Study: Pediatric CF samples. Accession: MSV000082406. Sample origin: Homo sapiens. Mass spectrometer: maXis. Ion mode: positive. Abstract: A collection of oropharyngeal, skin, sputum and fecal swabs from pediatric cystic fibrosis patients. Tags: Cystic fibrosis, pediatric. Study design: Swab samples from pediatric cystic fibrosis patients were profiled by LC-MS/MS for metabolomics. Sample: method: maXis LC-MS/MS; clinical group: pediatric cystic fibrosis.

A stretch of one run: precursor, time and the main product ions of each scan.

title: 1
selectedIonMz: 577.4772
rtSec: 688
mz: [85.065, 123.081, 125.094, 131.083, 135.120, 183.104, 187.142, 205.159, 227.169, 227.199, 227.286, 228.206, 261.112, 261.175, 265.149, 321.235, 337.110, 365.134, 507.402, 518.363, 575.465, 577.476]
intensity: [7, 7, 6, 7, 9, 11, 6, 6, 6, 100, 8, 30, 9, 6, 5, 20, 31, 9, 6, 6, 39, 82]

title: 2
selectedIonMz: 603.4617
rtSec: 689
mz: [100.113, 107.090, 135.077, 145.085, 155.134, 175.149, 263.232, 283.264, 300.900, 301.212, 319.187, 320.188, 321.242, 327.250, 337.096, 344.223, 345.206, 347.216, 365.132, 367.134, 601.445, 601.483]
intensity: [7, 9, 8, 7, 7, 7, 7, 13, 8, 7, 100, 13, 8, 10, 10, 11, 9, 7, 32, 8, 25, 21]

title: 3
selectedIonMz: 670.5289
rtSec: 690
mz: [167.109, 195.067, 261.187, 285.182, 325.195, 361.243, 365.133, 366.140, 369.236, 383.214, 384.220, 386.242, 387.207, 387.251, 389.226, 599.467, 600.466, 607.470, 667.512, 668.495, 668.541, 670.523]
intensity: [10, 6, 7, 8, 9, 6, 17, 8, 8, 11, 6, 7, 10, 8, 8, 6, 11, 13, 15, 13, 15, 100]

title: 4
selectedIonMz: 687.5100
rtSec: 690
mz: [99.076, 123.043, 123.080, 137.093, 161.135, 227.141, 283.262, 285.226, 331.352, 365.133, 372.260, 401.229, 402.235, 403.238, 429.258, 621.465, 643.457, 684.518, 684.576, 685.317, 685.504, 687.507]
intensity: [3, 4, 3, 3, 4, 3, 5, 4, 3, 6, 4, 100, 23, 6, 5, 4, 4, 3, 7, 3, 64, 14]

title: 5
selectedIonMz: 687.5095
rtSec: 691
mz: [103.046, 149.130, 215.143, 216.180, 253.213, 291.075, 337.303, 375.243, 376.213, 377.229, 387.248, 401.228, 402.232, 403.245, 405.356, 436.362, 569.457, 620.514, 684.544, 685.499, 685.588, 687.518]
intensity: [3, 3, 2, 2, 3, 3, 4, 3, 3, 4, 3, 100, 22, 11, 3, 3, 3, 3, 7, 52, 4, 14]

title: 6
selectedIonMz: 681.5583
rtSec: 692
mz: [139.075, 143.104, 151.110, 153.091, 195.102, 209.115, 223.130, 262.251, 267.158, 279.163, 283.261, 284.264, 297.167, 337.104, 338.107, 361.237, 365.136, 366.138, 367.147, 401.228, 679.539, 681.563]
intensity: [3, 2, 2, 5, 3, 5, 8, 2, 6, 4, 4, 6, 6, 43, 10, 6, 100, 20, 5, 17, 6, 87]

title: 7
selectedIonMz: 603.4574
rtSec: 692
mz: [77.039, 107.089, 117.067, 227.203, 261.112, 275.179, 287.141, 297.292, 317.167, 319.185, 319.275, 319.397, 320.193, 321.202, 321.244, 339.327, 365.134, 384.319, 439.375, 445.370, 601.482, 603.456]
intensity: [4, 6, 4, 5, 5, 4, 3, 4, 11, 100, 4, 3, 15, 10, 4, 4, 9, 4, 3, 4, 12, 21]

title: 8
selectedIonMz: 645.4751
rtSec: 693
mz: [115.078, 117.088, 175.100, 175.132, 186.124, 206.140, 233.173, 255.155, 273.184, 291.221, 302.205, 359.218, 363.262, 367.271, 389.246, 447.293, 503.326, 505.331, 619.406, 621.417, 643.481, 645.481]
intensity: [33, 20, 11, 14, 11, 16, 23, 11, 12, 20, 11, 34, 17, 13, 16, 14, 13, 13, 15, 17, 100, 39]

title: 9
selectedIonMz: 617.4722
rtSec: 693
mz: [117.094, 119.086, 151.111, 177.086, 217.196, 227.200, 228.204, 269.249, 303.159, 305.167, 307.187, 309.274, 310.281, 311.248, 311.288, 319.186, 320.189, 330.213, 383.188, 471.374, 615.445, 617.466]
intensity: [3, 3, 6, 3, 4, 100, 12, 3, 6, 5, 9, 14, 11, 4, 4, 17, 4, 4, 3, 8, 5, 9]

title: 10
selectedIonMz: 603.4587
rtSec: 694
mz: [107.091, 125.098, 158.969, 207.174, 227.194, 228.193, 261.113, 267.230, 283.255, 290.168, 317.173, 319.186, 320.193, 327.264, 328.257, 347.227, 365.139, 383.306, 411.360, 601.439, 601.477, 603.455]
intensity: [3, 3, 3, 3, 5, 3, 3, 3, 4, 3, 6, 100, 5, 4, 3, 4, 13, 3, 3, 3, 6, 19]

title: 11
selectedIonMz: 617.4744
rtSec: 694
mz: [110.064, 133.087, 151.107, 159.077, 192.145, 195.120, 207.133, 217.115, 227.200, 227.263, 228.203, 306.170, 307.197, 309.279, 310.282, 311.300, 319.191, 338.108, 392.236, 471.375, 552.984, 615.459]
intensity: [3, 5, 4, 4, 4, 3, 3, 3, 100, 4, 9, 4, 7, 19, 12, 6, 13, 3, 5, 10, 4, 13]

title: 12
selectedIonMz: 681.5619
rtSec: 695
mz: [107.087, 141.096, 151.112, 243.095, 279.160, 280.265, 283.264, 284.263, 285.267, 297.171, 337.103, 338.108, 361.236, 365.135, 366.139, 367.140, 373.190, 401.225, 678.519, 679.541, 681.566]
intensity: [5, 2, 2, 3, 2, 2, 2, 5, 2, 4, 37, 8, 4, 100, 22, 4, 2, 9, 2, 11, 74]

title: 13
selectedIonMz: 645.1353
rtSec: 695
mz: [115.073, 117.092, 157.123, 175.132, 215.158, 233.178, 244.163, 273.173, 291.216, 331.215, 359.212, 389.251, 408.262, 409.268, 445.266, 447.294, 496.330, 505.335, 563.384, 621.417, 642.506, 643.483]
intensity: [45, 42, 61, 33, 29, 62, 29, 31, 32, 24, 32, 74, 25, 50, 28, 83, 28, 92, 46, 70, 28, 100]

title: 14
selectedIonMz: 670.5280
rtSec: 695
mz: [141.090, 183.101, 183.116, 231.163, 239.182, 248.163, 283.261, 307.260, 325.196, 359.222, 361.228, 365.126, 383.214, 385.232, 387.246, 388.247, 389.236, 505.323, 635.527, 667.485, 668.537, 670.532]
intensity: [6, 6, 5, 5, 6, 4, 5, 7, 12, 5, 6, 20, 8, 17, 19, 6, 13, 6, 5, 10, 9, 100]

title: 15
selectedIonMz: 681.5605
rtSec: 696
mz: [243.094, 279.154, 283.265, 284.268, 285.268, 337.105, 338.108, 365.135, 366.138, 367.142, 385.238, 399.222, 401.231, 679.554, 681.562]
intensity: [3, 3, 4, 4, 2, 39, 9, 100, 20, 3, 3, 2, 3, 6, 70]

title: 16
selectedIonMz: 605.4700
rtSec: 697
mz: [85.100, 95.051, 105.078, 110.072, 139.081, 179.106, 226.943, 267.150, 270.282, 276.206, 291.149, 319.188, 322.200, 337.099, 338.109, 347.213, 348.219, 349.247, 365.106, 365.143, 366.135, 603.455]
intensity: [6, 6, 7, 9, 6, 8, 6, 7, 6, 7, 7, 100, 6, 9, 6, 8, 7, 6, 6, 20, 16, 52]

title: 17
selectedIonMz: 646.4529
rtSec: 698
mz: [115.076, 117.091, 157.120, 175.131, 186.122, 215.144, 233.172, 273.188, 291.217, 337.103, 380.244, 389.248, 409.773, 438.287, 447.292, 467.310, 503.322, 505.333, 561.361, 563.379, 621.419, 644.485]
intensity: [50, 87, 64, 100, 54, 26, 41, 31, 42, 50, 33, 57, 27, 32, 98, 28, 42, 65, 26, 60, 67, 31]

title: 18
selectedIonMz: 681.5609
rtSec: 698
mz: [125.095, 207.144, 229.158, 233.075, 263.156, 283.264, 284.262, 337.105, 338.108, 361.237, 365.133, 366.138, 367.143, 401.229, 501.392, 549.409, 678.581, 679.539, 681.561]
intensity: [3, 2, 2, 3, 3, 4, 6, 52, 13, 3, 100, 38, 5, 2, 2, 5, 2, 9, 88]

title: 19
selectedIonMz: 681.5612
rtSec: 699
mz: [152.110, 223.129, 277.173, 284.268, 285.269, 309.285, 337.102, 338.106, 339.112, 365.136, 366.138, 367.144, 396.261, 397.276, 399.216, 401.228, 549.409, 641.933, 648.446, 678.494, 679.546, 681.564]
intensity: [2, 3, 2, 7, 3, 2, 48, 11, 3, 93, 25, 2, 2, 2, 2, 3, 4, 2, 2, 2, 7, 100]

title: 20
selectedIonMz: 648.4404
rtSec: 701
mz: [115.077, 117.092, 157.124, 175.132, 186.128, 233.175, 331.207, 337.104, 338.104, 361.235, 380.248, 389.252, 438.286, 447.292, 448.299, 467.304, 505.335, 563.369, 621.415, 645.503, 646.514, 648.441]
intensity: [7, 14, 10, 14, 9, 7, 9, 100, 13, 8, 8, 15, 8, 15, 7, 11, 12, 15, 17, 10, 14, 54]

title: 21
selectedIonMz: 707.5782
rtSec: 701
mz: [123.082, 175.119, 227.203, 228.205, 261.156, 283.266, 309.276, 310.285, 311.290, 312.294, 337.105, 361.235, 365.134, 366.141, 399.214, 496.441, 704.519, 704.616, 705.478, 705.556, 705.607, 707.580]
intensity: [4, 3, 6, 3, 3, 4, 7, 11, 9, 7, 3, 3, 83, 23, 3, 3, 3, 4, 5, 6, 4, 100]

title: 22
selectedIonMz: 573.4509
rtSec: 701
mz: [99.116, 114.066, 132.989, 133.084, 161.129, 227.199, 233.118, 261.118, 261.145, 262.108, 262.146, 284.269, 286.178, 287.157, 291.194, 337.102, 338.098, 365.135, 443.346, 570.480, 571.456, 571.610]
intensity: [3, 3, 3, 3, 3, 100, 3, 10, 26, 2, 3, 3, 3, 5, 4, 11, 4, 10, 3, 3, 4, 3]

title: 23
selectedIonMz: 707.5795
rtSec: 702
mz: [95.085, 141.093, 183.098, 211.089, 227.199, 243.107, 309.277, 310.283, 311.289, 312.294, 365.134, 366.136, 390.308, 395.257, 397.383, 409.332, 427.215, 662.545, 704.514, 705.534, 705.579, 707.579]
intensity: [5, 3, 3, 3, 9, 3, 4, 6, 7, 6, 81, 22, 3, 3, 3, 4, 4, 3, 3, 9, 8, 100]

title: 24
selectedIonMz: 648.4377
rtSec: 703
mz: [117.091, 175.132, 186.123, 215.145, 233.174, 273.186, 313.200, 331.212, 337.103, 380.244, 389.248, 409.264, 438.285, 447.292, 448.293, 467.306, 505.334, 506.333, 563.374, 621.416, 645.508, 648.438]
intensity: [9, 14, 9, 7, 14, 8, 7, 8, 100, 11, 14, 10, 12, 21, 9, 13, 22, 8, 19, 19, 12, 54]

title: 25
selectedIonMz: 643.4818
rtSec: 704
mz: [117.090, 157.121, 175.132, 186.122, 215.145, 233.172, 273.185, 291.213, 331.207, 371.242, 389.251, 409.261, 438.282, 447.291, 448.291, 467.309, 505.328, 506.335, 563.374, 621.416, 622.413, 641.500]
intensity: [81, 33, 100, 36, 30, 74, 19, 33, 20, 21, 92, 22, 22, 92, 23, 20, 50, 23, 72, 68, 19, 23]

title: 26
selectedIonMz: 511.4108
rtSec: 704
mz: [100.112, 105.036, 161.129, 189.159, 191.066, 213.986, 227.141, 228.146, 231.133, 233.015, 251.127, 255.140, 283.265, 343.227, 357.189, 365.131, 376.154, 422.469, 492.438, 494.492, 511.415]
intensity: [4, 5, 5, 6, 5, 5, 100, 23, 4, 5, 6, 4, 5, 4, 4, 4, 3, 10, 4, 4, 47]

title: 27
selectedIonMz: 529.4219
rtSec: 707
mz: [90.984, 97.101, 123.121, 135.003, 156.015, 163.095, 191.107, 216.095, 227.201, 228.205, 243.136, 261.121, 317.880, 360.261, 411.391, 458.375, 529.425]
intensity: [6, 6, 7, 7, 7, 7, 8, 7, 100, 13, 10, 8, 7, 5, 7, 6, 29]

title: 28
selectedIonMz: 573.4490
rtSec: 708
mz: [85.104, 147.124, 173.130, 176.108, 178.115, 191.013, 227.201, 233.077, 233.117, 234.111, 261.115, 261.142, 269.193, 283.260, 287.154, 291.196, 337.102, 338.114, 365.124, 571.417, 571.462, 573.444]
intensity: [8, 7, 7, 7, 7, 7, 100, 7, 17, 6, 6, 27, 6, 14, 8, 31, 24, 8, 7, 11, 9, 67]

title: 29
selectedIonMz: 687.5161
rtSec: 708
mz: [87.091, 123.106, 160.143, 175.147, 195.130, 263.253, 283.261, 319.234, 325.195, 361.223, 375.218, 377.236, 387.248, 401.230, 402.238, 403.240, 404.245, 407.245, 408.250, 684.561, 685.501, 687.515]
intensity: [5, 6, 5, 7, 5, 5, 5, 5, 7, 8, 6, 5, 9, 100, 16, 42, 7, 6, 6, 6, 57, 51]

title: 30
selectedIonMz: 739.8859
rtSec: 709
mz: [115.075, 117.092, 157.121, 159.141, 175.132, 176.134, 186.123, 233.175, 244.162, 291.222, 389.249, 407.296, 409.268, 426.299, 447.295, 448.300, 465.347, 505.332, 563.378, 621.422, 679.472, 737.491]
intensity: [28, 66, 57, 22, 94, 26, 42, 100, 23, 52, 54, 23, 35, 21, 58, 23, 24, 53, 48, 43, 41, 47]

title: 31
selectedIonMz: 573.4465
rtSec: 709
mz: [93.069, 151.109, 164.082, 175.112, 177.111, 227.200, 228.205, 232.025, 233.116, 261.112, 261.140, 263.155, 269.259, 291.193, 304.977, 309.271, 337.100, 365.131, 366.144, 374.299, 571.483, 573.444]
intensity: [7, 4, 4, 7, 4, 100, 9, 6, 19, 13, 10, 11, 6, 38, 4, 5, 12, 5, 5, 4, 4, 33]

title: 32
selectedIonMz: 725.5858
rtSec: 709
mz: [110.107, 118.092, 123.045, 139.113, 153.093, 195.127, 227.204, 235.127, 259.197, 261.142, 283.267, 284.266, 411.411, 417.223, 443.238, 466.397, 469.301, 543.484, 722.558, 722.616, 723.568, 725.585]
intensity: [9, 7, 7, 8, 7, 7, 8, 8, 7, 9, 24, 13, 7, 9, 7, 9, 9, 8, 8, 8, 54, 100]

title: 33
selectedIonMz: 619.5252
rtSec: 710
mz: [107.087, 119.087, 139.113, 147.113, 151.102, 157.099, 194.089, 194.128, 203.142, 210.120, 227.200, 228.201, 239.133, 261.181, 305.174, 310.259, 311.293, 319.199, 535.400, 617.474, 617.510, 619.523]
intensity: [4, 5, 3, 4, 4, 6, 4, 7, 4, 5, 44, 4, 4, 5, 10, 3, 18, 4, 4, 14, 13, 100]

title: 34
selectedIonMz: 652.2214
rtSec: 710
mz: [337.103, 338.107, 339.110, 367.235, 648.440, 648.772, 649.108, 649.445, 649.790]
intensity: [100, 15, 4, 5, 15, 8, 5, 2, 2]

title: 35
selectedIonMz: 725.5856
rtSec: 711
mz: [82.071, 93.073, 95.085, 99.080, 117.090, 123.079, 138.137, 147.082, 206.160, 223.095, 229.156, 233.190, 261.181, 283.261, 371.253, 385.231, 398.390, 466.373, 503.684, 722.611, 723.575, 725.587]
intensity: [11, 10, 8, 9, 8, 11, 7, 7, 8, 8, 9, 9, 8, 27, 7, 15, 8, 9, 8, 22, 49, 100]

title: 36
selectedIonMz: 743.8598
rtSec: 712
mz: [117.090, 175.131, 215.156, 233.173, 244.167, 273.193, 291.215, 302.203, 380.246, 389.249, 397.381, 409.268, 438.281, 447.293, 496.330, 505.329, 563.378, 621.424, 679.455, 680.461, 737.509, 741.578]
intensity: [71, 100, 32, 90, 28, 52, 30, 26, 23, 61, 26, 40, 30, 45, 25, 58, 71, 43, 64, 30, 55, 36]

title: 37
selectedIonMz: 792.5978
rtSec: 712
mz: [93.069, 147.120, 191.142, 207.210, 221.145, 249.148, 261.220, 293.176, 297.275, 325.234, 349.210, 379.200, 448.327, 487.306, 495.342, 505.345, 515.366, 789.566, 789.620, 790.530, 790.575, 792.595]
intensity: [5, 5, 6, 5, 7, 6, 6, 5, 5, 5, 6, 4, 5, 6, 6, 7, 5, 7, 6, 4, 5, 100]

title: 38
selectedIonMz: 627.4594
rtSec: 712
mz: [93.071, 99.043, 139.044, 151.112, 158.963, 195.103, 285.193, 293.212, 295.180, 315.158, 317.169, 318.174, 319.187, 323.261, 327.226, 343.223, 471.378, 472.383, 513.386, 521.447, 625.498, 627.453]
intensity: [11, 9, 9, 8, 21, 8, 8, 11, 10, 15, 29, 18, 13, 14, 10, 26, 100, 25, 11, 10, 95, 32]

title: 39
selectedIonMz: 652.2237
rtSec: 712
mz: [195.138, 337.104, 338.105, 634.579, 648.433, 648.773, 649.105, 649.438, 649.482, 649.516]
intensity: [2, 100, 19, 2, 8, 10, 12, 5, 4, 3]

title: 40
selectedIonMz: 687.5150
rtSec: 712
mz: [115.075, 135.078, 191.185, 239.134, 308.186, 309.275, 319.186, 373.195, 373.252, 375.216, 401.227, 403.246, 404.248, 413.333, 497.277, 501.392, 631.503, 666.788, 683.571, 684.553, 685.505, 687.512]
intensity: [8, 7, 7, 8, 6, 13, 6, 8, 7, 11, 26, 100, 7, 8, 10, 7, 7, 8, 7, 7, 44, 67]

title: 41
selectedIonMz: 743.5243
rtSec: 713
mz: [115.077, 117.090, 157.112, 175.132, 215.145, 233.175, 244.163, 273.186, 291.216, 302.206, 309.282, 389.252, 409.263, 438.285, 447.293, 505.331, 563.381, 621.417, 679.461, 737.500, 741.546, 741.581]
intensity: [36, 100, 28, 93, 44, 92, 26, 31, 36, 26, 31, 40, 33, 33, 57, 44, 38, 28, 29, 40, 36, 40]

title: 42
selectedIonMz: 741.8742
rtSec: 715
mz: [99.081, 115.076, 117.090, 157.123, 175.133, 233.176, 244.166, 273.204, 291.214, 389.246, 389.273, 409.780, 438.287, 438.785, 447.290, 467.303, 505.335, 563.374, 621.418, 679.461, 737.503, 739.600]
intensity: [32, 24, 71, 77, 100, 87, 42, 24, 50, 23, 23, 22, 28, 35, 56, 29, 30, 26, 33, 52, 58, 37]

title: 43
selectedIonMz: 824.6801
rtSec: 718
mz: [91.053, 103.079, 109.066, 173.115, 187.145, 235.204, 255.231, 256.233, 283.262, 297.279, 315.292, 337.095, 409.303, 443.268, 511.404, 511.491, 515.404, 711.549, 789.603, 821.621, 821.662, 822.660]
intensity: [6, 6, 6, 7, 6, 5, 100, 11, 15, 10, 5, 6, 5, 6, 8, 8, 6, 10, 5, 9, 12, 10]

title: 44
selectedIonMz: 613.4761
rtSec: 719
mz: [81.072, 93.088, 97.130, 119.084, 123.080, 133.088, 151.108, 181.047, 267.159, 299.162, 300.158, 301.175, 302.178, 303.187, 309.277, 310.281, 311.295, 319.196, 327.185, 329.208, 330.211, 613.470]
intensity: [6, 4, 5, 4, 7, 4, 4, 5, 5, 8, 4, 47, 16, 4, 100, 19, 13, 7, 4, 19, 9, 26]

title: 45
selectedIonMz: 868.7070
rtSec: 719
mz: [121.102, 133.086, 134.102, 141.056, 195.120, 207.138, 216.920, 239.178, 255.230, 256.234, 277.164, 279.229, 330.231, 437.308, 618.322, 631.478, 692.626, 821.583, 864.672, 865.662, 866.673, 868.715]
intensity: [14, 10, 8, 11, 9, 8, 13, 9, 100, 15, 9, 8, 8, 9, 8, 12, 8, 8, 11, 28, 31, 51]

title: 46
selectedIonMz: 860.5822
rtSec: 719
mz: [153.093, 175.129, 189.162, 216.922, 233.174, 234.174, 389.242, 467.310, 523.437, 551.434, 563.365, 641.934, 662.601, 663.613, 737.499, 792.598, 793.602, 814.581, 853.578, 857.630, 857.727, 858.628]
intensity: [11, 30, 14, 15, 18, 14, 19, 16, 14, 13, 13, 13, 17, 22, 23, 100, 35, 16, 11, 21, 11, 23]

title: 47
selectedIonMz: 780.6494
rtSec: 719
mz: [84.059, 107.967, 117.092, 143.083, 183.137, 196.075, 254.218, 255.230, 256.233, 283.254, 297.278, 299.271, 307.261, 387.307, 397.236, 460.255, 497.353, 577.449, 777.551, 778.593, 778.664, 780.659]
intensity: [11, 10, 10, 10, 10, 11, 11, 100, 33, 22, 39, 10, 11, 12, 10, 10, 15, 10, 10, 20, 10, 13]

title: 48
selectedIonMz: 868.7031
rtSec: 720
mz: [99.047, 177.115, 203.100, 216.917, 249.147, 253.218, 255.230, 256.236, 257.236, 299.253, 307.235, 333.271, 339.319, 389.323, 390.217, 585.343, 653.453, 797.573, 865.694, 866.672, 866.724, 868.697]
intensity: [8, 11, 7, 21, 7, 10, 100, 7, 8, 9, 8, 8, 11, 7, 7, 8, 10, 7, 24, 30, 22, 47]

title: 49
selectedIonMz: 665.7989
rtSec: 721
mz: [101.098, 159.138, 175.133, 207.136, 233.176, 325.198, 365.135, 366.146, 380.754, 387.234, 389.254, 429.280, 445.279, 447.286, 467.308, 503.323, 505.342, 605.474, 619.409, 663.425, 663.490, 663.553]
intensity: [4, 4, 10, 5, 8, 6, 11, 4, 4, 5, 8, 4, 5, 6, 4, 4, 7, 4, 4, 4, 4, 100]

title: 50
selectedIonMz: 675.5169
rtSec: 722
mz: [227.184, 239.149, 283.260, 284.265, 308.257, 325.272, 333.171, 337.105, 359.221, 361.200, 361.232, 365.134, 366.135, 389.226, 395.253, 407.279, 605.470, 614.479, 629.474, 673.498, 673.575, 675.516]
intensity: [5, 3, 34, 5, 3, 3, 3, 30, 4, 4, 5, 100, 5, 4, 5, 4, 8, 3, 3, 11, 4, 31]

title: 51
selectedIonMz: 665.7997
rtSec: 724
mz: [87.044, 115.077, 117.090, 157.121, 175.132, 233.173, 273.184, 325.201, 365.136, 389.250, 408.256, 409.266, 438.285, 447.292, 467.308, 496.329, 505.333, 511.414, 561.363, 563.370, 621.413, 663.552]
intensity: [4, 4, 6, 9, 12, 9, 4, 6, 9, 11, 4, 4, 8, 9, 7, 4, 10, 4, 4, 8, 10, 100]

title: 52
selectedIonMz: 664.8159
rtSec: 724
mz: [115.074, 117.091, 157.124, 175.131, 186.123, 215.143, 233.173, 234.173, 291.217, 365.134, 387.236, 389.250, 390.254, 445.287, 447.296, 448.293, 467.314, 503.316, 505.330, 561.353, 563.375, 621.418]
intensity: [45, 98, 57, 100, 26, 54, 90, 26, 29, 66, 29, 44, 31, 32, 97, 35, 28, 27, 86, 26, 61, 44]

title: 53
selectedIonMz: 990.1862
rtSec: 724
mz: [117.090, 157.121, 159.137, 175.126, 186.119, 215.142, 215.161, 233.169, 244.166, 245.166, 273.186, 322.226, 389.269, 563.899, 853.579, 986.719, 987.215, 987.712, 987.752, 988.205, 988.678, 990.195]
intensity: [17, 53, 26, 32, 24, 32, 50, 17, 39, 21, 43, 17, 18, 21, 24, 29, 75, 57, 49, 94, 82, 100]

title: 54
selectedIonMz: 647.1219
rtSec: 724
mz: [117.090, 157.119, 175.133, 215.145, 233.176, 234.179, 244.161, 291.218, 307.157, 337.103, 380.244, 447.293, 467.305, 505.337, 525.346, 561.358, 563.375, 621.419, 622.418, 643.486, 644.531, 645.515]
intensity: [11, 6, 14, 8, 9, 5, 5, 6, 5, 100, 6, 6, 6, 7, 6, 5, 12, 14, 6, 9, 10, 18]

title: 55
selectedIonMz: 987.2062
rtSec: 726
mz: [99.084, 117.091, 157.123, 175.133, 186.127, 215.141, 215.163, 233.173, 234.181, 244.160, 271.208, 273.185, 291.213, 293.206, 302.201, 357.768, 732.539, 795.527, 983.718, 984.737, 985.222, 987.217]
intensity: [22, 75, 40, 71, 22, 22, 37, 47, 14, 36, 19, 21, 30, 21, 14, 18, 17, 15, 22, 47, 30, 100]

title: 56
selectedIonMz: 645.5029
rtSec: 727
mz: [108.083, 117.088, 167.108, 175.131, 283.262, 293.175, 313.203, 317.164, 333.202, 358.239, 359.214, 359.252, 361.231, 362.246, 447.291, 505.341, 525.851, 621.421, 642.520, 643.489, 643.571, 645.499]
intensity: [12, 17, 12, 20, 17, 12, 17, 32, 13, 13, 15, 11, 100, 11, 23, 14, 14, 15, 12, 20, 14, 95]

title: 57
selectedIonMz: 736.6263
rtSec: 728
mz: [99.082, 107.086, 117.095, 189.168, 191.088, 244.174, 255.231, 255.270, 256.229, 283.262, 297.279, 397.377, 447.288, 453.297, 506.339, 554.442, 558.440, 733.532, 733.609, 734.540, 734.591, 736.619]
intensity: [8, 6, 16, 6, 6, 6, 100, 6, 10, 27, 14, 7, 11, 12, 5, 5, 6, 8, 6, 7, 8, 14]

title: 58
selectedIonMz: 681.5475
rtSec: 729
mz: [119.084, 125.095, 151.111, 163.074, 207.142, 263.162, 264.272, 337.103, 338.107, 365.135, 366.136, 367.140, 397.272, 398.275, 401.234, 679.554]
intensity: [3, 2, 7, 2, 2, 3, 2, 54, 6, 100, 22, 6, 15, 3, 3, 7]

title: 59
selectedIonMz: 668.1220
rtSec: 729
mz: [115.075, 117.090, 157.121, 175.132, 186.124, 233.175, 365.135, 380.242, 389.250, 409.259, 438.277, 447.289, 448.295, 496.325, 505.334, 511.409, 563.379, 621.415, 664.556, 665.565, 666.564, 668.121]
intensity: [24, 36, 33, 27, 27, 55, 49, 26, 52, 30, 25, 48, 26, 26, 37, 35, 42, 59, 68, 92, 41, 100]

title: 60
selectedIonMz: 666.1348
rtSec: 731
mz: [115.077, 117.092, 157.120, 175.131, 186.124, 215.144, 233.173, 273.186, 291.215, 365.133, 380.243, 389.249, 409.266, 438.281, 447.294, 467.306, 505.333, 563.374, 621.418, 622.424, 663.551, 664.552]
intensity: [9, 19, 17, 34, 24, 14, 30, 14, 16, 12, 10, 16, 17, 16, 33, 12, 25, 32, 29, 15, 100, 55]

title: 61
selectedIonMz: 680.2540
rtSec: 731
mz: [262.251, 283.265, 284.266, 337.104, 338.105, 365.134, 366.139, 397.267, 554.364]
intensity: [3, 9, 3, 44, 10, 100, 24, 4, 2]

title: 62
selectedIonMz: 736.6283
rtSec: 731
mz: [113.095, 115.073, 117.090, 139.072, 226.950, 231.169, 255.230, 256.229, 283.261, 291.207, 297.278, 305.209, 365.148, 401.134, 451.283, 453.293, 455.318, 481.330, 481.356, 680.462, 733.566, 736.623]
intensity: [7, 6, 12, 8, 10, 6, 100, 10, 19, 7, 22, 6, 6, 6, 8, 10, 7, 7, 8, 6, 7, 14]

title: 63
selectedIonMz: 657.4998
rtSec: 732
mz: [117.094, 157.125, 174.137, 175.133, 177.118, 273.186, 283.264, 309.278, 309.338, 310.281, 311.293, 312.308, 335.750, 361.217, 369.239, 447.287, 505.327, 545.379, 583.901, 654.538, 655.530, 657.505]
intensity: [11, 3, 2, 3, 2, 4, 2, 100, 2, 16, 11, 3, 2, 3, 4, 2, 5, 3, 2, 2, 8, 15]
